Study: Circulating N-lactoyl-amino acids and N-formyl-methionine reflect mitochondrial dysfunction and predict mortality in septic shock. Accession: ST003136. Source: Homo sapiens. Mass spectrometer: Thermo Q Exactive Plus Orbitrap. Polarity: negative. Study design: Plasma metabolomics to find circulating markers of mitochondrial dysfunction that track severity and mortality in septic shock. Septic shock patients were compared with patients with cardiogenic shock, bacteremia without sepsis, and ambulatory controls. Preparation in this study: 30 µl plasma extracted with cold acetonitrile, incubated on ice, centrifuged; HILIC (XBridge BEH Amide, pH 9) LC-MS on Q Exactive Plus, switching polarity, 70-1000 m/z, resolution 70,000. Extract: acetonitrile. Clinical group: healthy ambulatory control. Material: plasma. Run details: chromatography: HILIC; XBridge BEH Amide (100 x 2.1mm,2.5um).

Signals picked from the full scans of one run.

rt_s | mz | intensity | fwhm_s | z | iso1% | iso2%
192 | 140.035 | 1.2e5 | 11 | - | - | -
192 | 158.021 | 1.1e5 | 9 | - | - | -
192 | 122.976 | 9.9e4 | 14 | - | - | -
192 | 581.241 | 8.6e4 | 43 | - | - | -
192 | 322.988 | 8.4e4 | 7 | - | - | -
192 | 244.060 | 8.2e4 | 8 | - | - | -
192 | 324.987 | 7.4e4 | 8 | - | - | -
192 | 204.030 | 6.9e4 | 13 | - | - | -
192 | 194.906 | 6.6e4 | 14 | - | - | -
192 | 70.010 | 5.4e4 | 5 | - | - | -
192 | 617.217 | 5.1e4 | 7 | - | - | -
192 | 104.026 | 4.9e4 | 100 | - | - | -
192 | 156.878 | 4.7e4 | 8 | - | - | -
192 | 144.030 | 4.4e4 | 6 | - | - | -
193 | 150.887 | 7.1e5 | 11 | - | - | -
193 | 294.994 | 5.9e5 | 11 | - | - | -
193 | 110.025 | 4.9e5 | 8 | 1 | 11 | 28
193 | 173.005 | 3.2e5 | 11 | - | - | -
193 | 281.020 | 3.1e5 | 8 | - | - | -
193 | 98.967 | 3.0e5 | 12 | - | - | -
193 | 154.881 | 2.6e5 | 11 | - | - | -
193 | 200.057 | 2.6e5 | 8 | - | - | -
193 | 144.046 | 2.6e5 | 8 | - | - | -
193 | 221.030 | 2.5e5 | 11 | - | - | -
193 | 280.879 | 1.8e5 | 9 | - | - | -
193 | 152.035 | 1.8e5 | 8 | - | - | -
193 | 147.030 | 1.6e5 | 11 | - | - | -
193 | 284.775 | 1.5e5 | 12 | - | - | -
193 | 177.972 | 1.4e5 | 6 | - | - | -
193 | 132.900 | 1.4e5 | 17 | - | - | -
193 | 82.030 | 1.1e5 | 8 | - | - | -
193 | 70.261 | 9.5e4 | 8 | - | - | -
193 | 166.861 | 9.3e4 | 9 | - | - | -
193 | 134.047 | 8.8e4 | 27 | - | - | -
193 | 300.068 | 8.8e4 | 13 | - | - | -
193 | 168.858 | 8.7e4 | 8 | - | - | -
193 | 245.139 | 8.4e4 | 14 | - | - | -
193 | 178.064 | 7.6e4 | 6 | - | - | -
193 | 202.072 | 7.5e4 | 6 | - | - | -
193 | 224.030 | 7.1e4 | 7 | - | - | -
193 | 167.837 | 6.8e4 | 14 | - | - | -
193 | 288.770 | 6.1e4 | 13 | - | - | -
193 | 320.164 | 6.0e4 | 7 | - | - | -
193 | 146.997 | 3.8e4 | 7 | - | - | -
194 | 85.030 | 5.6e5 | 12 | - | - | -
194 | 282.033 | 2.6e5 | 9 | - | - | -
194 | 208.845 | 2.5e5 | 12 | - | - | -
194 | 71.014 | 2.4e5 | 15 | - | - | -
194 | 219.037 | 2.1e5 | 11 | - | - | -
194 | 257.078 | 1.4e5 | 9 | - | - | -
194 | 170.997 | 1.1e5 | 12 | - | - | -
194 | 324.762 | 1.0e5 | 8 | - | - | -
194 | 301.052 | 1.0e5 | 12 | - | - | -
194 | 149.046 | 9.4e4 | 9 | - | - | -
194 | 476.183 | 9.2e4 | 12 | - | - | -
194 | 398.105 | 9.2e4 | 12 | - | - | -
194 | 224.820 | 9.1e4 | 9 | - | - | -
194 | 90.010 | 8.1e4 | 44 | - | - | -
194 | 344.731 | 7.4e4 | 11 | - | - | -
194 | 77.040 | 7.4e4 | 6 | - | - | -
194 | 196.106 | 7.3e4 | 13 | - | - | -
194 | 245.012 | 7.1e4 | 15 | - | - | -
194 | 277.096 | 6.4e4 | 7 | - | - | -
194 | 367.104 | 6.4e4 | 6 | - | - | -
194 | 123.902 | 6.4e4 | 18 | - | - | -
194 | 211.061 | 6.1e4 | 11 | - | - | -
194 | 313.120 | 5.8e4 | 13 | - | - | -
194 | 458.651 | 5.4e4 | 6 | - | - | -
194 | 214.837 | 5.2e4 | 11 | - | - | -
194 | 331.150 | 5.2e4 | 9 | - | - | -
194 | 277.033 | 4.4e4 | 12 | - | - | -
194 | 198.077 | 4.3e4 | 12 | - | - | -
194 | 388.713 | 4.1e4 | 6 | - | - | -
196 | 268.801 | 5.9e5 | 11 | - | - | -
196 | 108.902 | 4.6e5 | 18 | - | - | -
196 | 245.026 | 4.0e5 | 8 | - | - | -
196 | 99.009 | 3.9e5 | 14 | - | - | -
196 | 210.843 | 3.7e5 | 11 | - | - | -
196 | 266.804 | 3.6e5 | 11 | - | - | -
196 | 270.799 | 3.4e5 | 11 | - | - | -
196 | 110.899 | 3.1e5 | 15 | - | - | -
196 | 281.023 | 3.1e5 | 8 | - | - | -
196 | 217.027 | 3.0e5 | 11 | 1 | 11 | 25
196 | 197.032 | 2.9e5 | 9 | - | - | -
196 | 383.013 | 2.3e5 | 7 | - | - | -
196 | 259.076 | 2.2e5 | 14 | - | - | -
196 | 326.759 | 2.1e5 | 7 | - | - | -
196 | 272.796 | 1.7e5 | 8 | - | - | -
196 | 286.772 | 1.6e5 | 11 | - | - | -
196 | 247.022 | 1.6e5 | 7 | - | - | -
196 | 328.757 | 1.6e5 | 7 | - | - | -
196 | 281.193 | 1.5e5 | 8 | - | - | -
196 | 179.048 | 1.4e5 | 8 | - | - | -
196 | 122.025 | 1.3e5 | 15 | - | - | -
196 | 329.153 | 1.3e5 | 9 | - | - | -
196 | 173.057 | 1.2e5 | 9 | - | - | -
196 | 386.716 | 9.4e4 | 9 | - | - | -
196 | 397.151 | 9.3e4 | 13 | - | - | -
196 | 193.035 | 9.3e4 | 9 | - | - | -
196 | 216.088 | 9.0e4 | 9 | - | - | -
196 | 342.734 | 9.0e4 | 11 | - | - | -
196 | 351.218 | 8.6e4 | 11 | - | - | -
196 | 323.046 | 8.5e4 | 7 | - | - | -
196 | 257.043 | 8.4e4 | 12 | - | - | -
196 | 169.834 | 8.2e4 | 14 | - | - | -
196 | 186.041 | 8.1e4 | 8 | - | - | -
196 | 226.816 | 7.8e4 | 11 | - | - | -
196 | 119.050 | 7.8e4 | 12 | - | - | -
196 | 484.284 | 7.6e4 | 9 | - | - | -
196 | 186.077 | 7.4e4 | 11 | - | - | -
196 | 255.088 | 7.3e4 | 11 | - | - | -
196 | 228.814 | 7.3e4 | 8 | - | - | -
196 | 221.035 | 7.2e4 | 7 | - | - | -
196 | 112.896 | 7.2e4 | 11 | - | - | -
196 | 444.673 | 7.1e4 | 8 | - | - | -
196 | 262.060 | 6.8e4 | 9 | - | - | -
196 | 330.754 | 6.5e4 | 9 | - | - | -
196 | 257.176 | 6.4e4 | 8 | - | - | -
196 | 495.118 | 5.8e4 | 6 | - | - | -
196 | 305.035 | 5.7e4 | 7 | - | - | -
196 | 302.065 | 5.5e4 | 12 | - | - | -
196 | 262.620 | 5.4e4 | 13 | - | - | -
196 | 128.999 | 5.3e4 | 7 | - | - | -
196 | 222.077 | 5.0e4 | 11 | - | - | -
196 | 291.075 | 4.9e4 | 5 | - | - | -
196 | 171.832 | 4.6e4 | 13 | - | - | -
196 | 402.690 | 4.6e4 | 11 | - | - | -
196 | 202.961 | 4.6e4 | 12 | - | - | -
196 | 243.046 | 4.5e4 | 13 | - | - | -
196 | 150.966 | 4.4e4 | 5 | - | - | -
196 | 92.958 | 4.1e4 | 20 | - | - | -
196 | 110.000 | 3.6e4 | 13 | - | - | -
196 | 246.099 | 3.1e4 | 13 | - | - | -
197 | 176.039 | 6.6e5 | 12 | - | - | -
197 | 319.045 | 6.0e5 | 8 | 1 | 12 | 33
197 | 193.062 | 3.6e5 | 9 | - | - | -
197 | 255.135 | 3.1e5 | 13 | - | - | -
197 | 113.049 | 2.5e5 | 11 | - | - | -
197 | 465.249 | 2.0e5 | 14 | 1 | 26 | -
197 | 145.014 | 1.9e5 | 12 | - | - | -
197 | 163.040 | 1.7e5 | 9 | - | - | -
197 | 212.840 | 1.7e5 | 12 | - | - | -
197 | 282.778 | 1.4e5 | 12 | - | - | -
197 | 261.088 | 1.4e5 | 6 | - | - | -
197 | 132.868 | 1.2e5 | 46 | - | - | -
197 | 149.025 | 1.2e5 | 8 | - | - | -
197 | 172.098 | 9.2e4 | 11 | - | - | -
197 | 385.010 | 9.2e4 | 7 | - | - | -
197 | 342.078 | 8.1e4 | 11 | - | - | -
197 | 257.151 | 8.0e4 | 11 | - | - | -
197 | 291.084 | 7.9e4 | 9 | - | - | -
197 | 182.046 | 7.1e4 | 14 | - | - | -
197 | 200.987 | 6.6e4 | 13 | - | - | -
197 | 142.015 | 6.3e4 | 12 | - | - | -
197 | 167.021 | 6.2e4 | 12 | - | - | -
197 | 217.012 | 5.8e4 | 15 | - | - | -
197 | 199.002 | 5.5e4 | 13 | - | - | -
197 | 488.193 | 5.5e4 | 12 | - | - | -
197 | 131.024 | 5.4e4 | 15 | - | - | -
197 | 400.692 | 4.9e4 | 7 | - | - | -
197 | 460.648 | 4.0e4 | 9 | - | - | -
197 | 187.134 | 3.8e4 | 11 | - | - | -
198 | 195.103 | 6.1e5 | 12 | - | - | -
198 | 161.009 | 4.7e5 | 17 | 1 | 10 | -
198 | 315.042 | 3.9e5 | 15 | - | - | -
198 | 190.055 | 3.0e5 | 12 | - | - | -
198 | 265.061 | 2.9e5 | 11 | - | - | -
198 | 293.176 | 2.4e5 | 13 | 1 | 26 | -
198 | 402.214 | 2.1e5 | 12 | - | - | -
198 | 343.995 | 2.0e5 | 14 | - | - | -
198 | 188.093 | 1.7e5 | 13 | - | - | -
198 | 135.045 | 1.7e5 | 11 | - | - | -
198 | 115.004 | 1.5e5 | 14 | - | - | -
198 | 162.843 | 1.5e5 | 12 | - | - | -
198 | 222.968 | 1.5e5 | 14 | - | - | -
198 | 371.105 | 1.4e5 | 14 | - | - | -
198 | 180.067 | 1.4e5 | 8 | - | - | -
198 | 249.088 | 1.3e5 | 13 | - | - | -
198 | 159.030 | 1.3e5 | 27 | - | - | -
198 | 245.061 | 1.3e5 | 8 | - | - | -
198 | 137.892 | 1.2e5 | 14 | - | - | -
198 | 275.037 | 1.2e5 | 12 | - | - | -
198 | 167.108 | 1.1e5 | 9 | - | - | -
198 | 182.032 | 8.7e4 | 14 | - | - | -
198 | 261.008 | 8.5e4 | 13 | - | - | -
198 | 292.071 | 8.2e4 | 6 | - | - | -
198 | 271.041 | 8.0e4 | 11 | - | - | -
198 | 134.897 | 6.9e4 | 17 | - | - | -
198 | 433.236 | 6.8e4 | 11 | - | - | -
198 | 151.113 | 6.7e4 | 11 | - | - | -
198 | 147.066 | 6.6e4 | 11 | - | - | -
198 | 182.082 | 6.3e4 | 9 | - | - | -
198 | 236.057 | 5.7e4 | 12 | - | - | -
198 | 221.053 | 5.4e4 | 9 | - | - | -
198 | 243.028 | 5.4e4 | 8 | - | - | -
198 | 192.088 | 4.5e4 | 8 | - | - | -
198 | 184.005 | 4.3e4 | 7 | - | - | -
198 | 252.979 | 3.9e4 | 8 | - | - | -
198 | 132.020 | 3.4e4 | 30 | - | - | -
199 | 208.935 | 7.3e5 | 14 | - | - | -
